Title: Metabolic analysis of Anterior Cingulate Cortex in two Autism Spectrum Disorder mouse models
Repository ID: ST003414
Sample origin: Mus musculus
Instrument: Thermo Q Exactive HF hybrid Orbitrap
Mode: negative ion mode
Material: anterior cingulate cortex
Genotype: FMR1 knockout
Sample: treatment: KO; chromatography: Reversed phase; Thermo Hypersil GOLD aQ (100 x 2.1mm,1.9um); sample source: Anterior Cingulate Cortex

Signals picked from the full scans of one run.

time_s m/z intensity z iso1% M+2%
875 431.2657 7.8e5 - - -
875 461.2509 6.8e5 - - -
875 772.4156 6.2e5 - - -
876 249.1866 9.1e5 - - -
876 452.2790 7.1e5 - - -
877 526.2943 6.1e5 - - -
877 788.5464 1.1e6 1 50 -
877 481.3339 7.6e5 - - -
878 916.9756 9.0e5 - - -
878 775.4506 5.8e5 - - -
878 722.4748 5.8e5 - - -
878 422.1198 8.8e5 - - -
878 479.1418 7.3e5 - - -
878 407.2662 6.6e5 - - -
879 625.7201 9.9e5 - - -
879 231.2124 6.3e5 - - -
879 449.2195 6.2e5 - - -
879 665.3937 5.4e5 - - -
879 156.6133 4.7e5 - - -
880 368.2807 7.6e5 - - -
880 156.3627 6.9e5 - - -
880 204.0909 5.7e5 - - -
880 465.1254 1.0e6 - - -
880 481.1916 9.1e5 - - -
880 698.4753 8.7e5 - - -
880 156.6099 7.0e5 - - -
881 591.4639 1.0e6 - - -
881 699.4185 7.6e5 - - -
882 384.2613 9.3e5 - - -
882 461.2917 8.5e5 - - -
882 473.2073 6.9e5 - - -
882 399.1696 6.8e5 - - -
882 414.1871 6.7e5 - - -
882 168.9634 6.0e5 - - -
882 456.1947 4.8e5 - - -
883 378.2193 1.1e6 - - -
883 916.4732 9.9e5 - - -
883 108.9966 8.7e5 - - -
883 364.2035 8.1e5 - - -
883 455.1951 7.9e5 - - -
883 526.2947 7.5e5 - - -
883 418.2321 6.5e5 - - -
883 497.1558 6.0e5 - - -
883 392.2353 5.9e5 - - -
883 498.1538 5.8e5 - - -
883 640.4027 5.1e5 - - -
883 435.2035 4.6e5 - - -
883 204.0305 2.7e5 - - -
883 112.0520 2.5e5 - - -
883 578.3473 2.1e5 - - -
884 349.2240 6.5e5 - - -
884 844.6088 3.4e5 - - -
884 437.2383 3.2e5 - - -
884 146.0252 3.0e5 - - -
884 652.3842 2.5e5 - - -
884 671.3979 2.3e5 - - -
884 792.5778 2.2e5 - - -
884 820.6011 1.5e5 - - -
885 437.2921 4.8e5 - - -
885 684.4110 4.3e5 - - -
885 639.2243 3.3e5 - - -
885 544.2669 3.1e5 - - -
885 651.4501 2.9e5 1 52 -
885 438.2692 2.4e5 - - -
885 171.1395 2.2e5 - - -
886 604.3634 1.1e6 1 35 -
886 818.5936 9.0e5 - - -
886 200.8593 6.4e5 - - -
886 557.3370 5.3e5 1 42 -
886 608.3584 4.3e5 1 34 -
886 338.2707 3.4e5 - - -
886 215.0105 2.7e5 - - -
886 176.0595 2.1e5 - - -
886 238.9694 1.6e5 - - -
886 349.2371 1.5e5 - - -
886 638.2257 1.3e5 - - -
886 316.7796 1.3e5 - - -
887 355.3223 1.0e6 1 22 -
887 601.3641 4.5e5 - - -
887 594.3428 4.4e5 1 33 -
887 762.5675 4.3e5 - - -
887 435.2739 3.6e5 - - -
887 141.9290 3.4e5 - - -
887 397.2362 3.3e5 - - -
887 411.2544 2.6e5 - - -
887 603.4491 2.1e5 - - -
887 358.2433 1.9e5 - - -
887 143.9255 1.9e5 - - -
887 152.9963 1.6e5 - - -
887 846.6225 1.6e5 - - -
887 414.3595 1.5e5 - - -
887 200.1742 1.2e5 - - -
887 138.5874 6.3e5 - - -
887 824.5839 6.2e5 - - -
887 1049.6817 5.9e5 - - -
887 530.3028 5.1e5 - - -
887 636.3512 4.9e5 - - -
887 559.3052 4.5e5 - - -
887 429.1747 4.3e5 - - -
887 233.0436 3.4e5 - - -
